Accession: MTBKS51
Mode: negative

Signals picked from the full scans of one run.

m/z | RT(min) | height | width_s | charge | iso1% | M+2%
458.970 | 1.29 | 3.1e1 | 10 | - | - | -
137.008 | 1.29 | 4.1e1 | 11 | - | - | -
820.993 | 1.29 | 3.1e1 | 3 | - | - | -
546.872 | 1.29 | 2.2e1 | 4 | - | - | -
443.008 | 1.29 | 6.1e0 | 7 | - | - | -
152.897 | 1.30 | 2.7e1 | 5 | - | - | -
643.166 | 1.31 | 4.1e1 | 2 | - | - | -
644.815 | 1.31 | 9.1e0 | 5 | - | - | -
143.046 | 1.32 | 3.0e1 | 5 | - | - | -
307.079 | 1.32 | 2.9e1 | 9 | - | - | -
276.991 | 1.32 | 1.1e1 | 4 | - | - | -
188.056 | 1.32 | 1.1e1 | 2 | - | - | -
359.790 | 1.32 | 9.7e0 | 5 | - | - | -
665.101 | 1.33 | 3.7e1 | 4 | - | - | -
128.033 | 1.33 | 3.1e1 | 7 | - | - | -
273.075 | 1.33 | 8.1e0 | 5 | - | - | -
183.017 | 1.34 | 1.3e1 | 4 | - | - | -
115.919 | 1.34 | 7.4e0 | 5 | - | - | -
815.980 | 1.34 | 2.6e1 | 2 | - | - | -
560.978 | 1.34 | 1.0e1 | 4 | - | - | -
820.155 | 1.35 | 1.6e1 | 5 | - | - | -
286.804 | 1.35 | 1.2e1 | 4 | - | - | -
891.175 | 1.36 | 5.3e1 | 6 | 1 | 39 | -
867.941 | 1.36 | 3.1e1 | 4 | - | - | -
760.040 | 1.36 | 2.7e1 | 4 | - | - | -
410.936 | 1.36 | 2.6e1 | 7 | - | - | -
778.976 | 1.36 | 1.9e1 | 6 | - | - | -
452.948 | 1.36 | 1.9e1 | 7 | - | - | -
1154.026 | 1.37 | 5.0e1 | 7 | - | - | -
807.928 | 1.37 | 2.8e1 | 10 | - | - | -
278.070 | 1.37 | 2.2e1 | 4 | - | - | -
168.887 | 1.37 | 2.1e1 | 6 | - | - | -
247.841 | 1.38 | 2.5e1 | 7 | - | - | -
1115.045 | 1.38 | 2.3e1 | 4 | - | - | -
890.920 | 1.38 | 2.2e1 | 3 | - | - | -
1166.951 | 1.38 | 1.6e1 | 3 | - | - | -
811.940 | 1.38 | 1.3e1 | 3 | - | - | -
359.769 | 1.39 | 2.3e1 | 4 | - | - | -
357.497 | 1.39 | 2.2e1 | 3 | - | - | -
768.969 | 1.39 | 1.4e1 | 4 | - | - | -
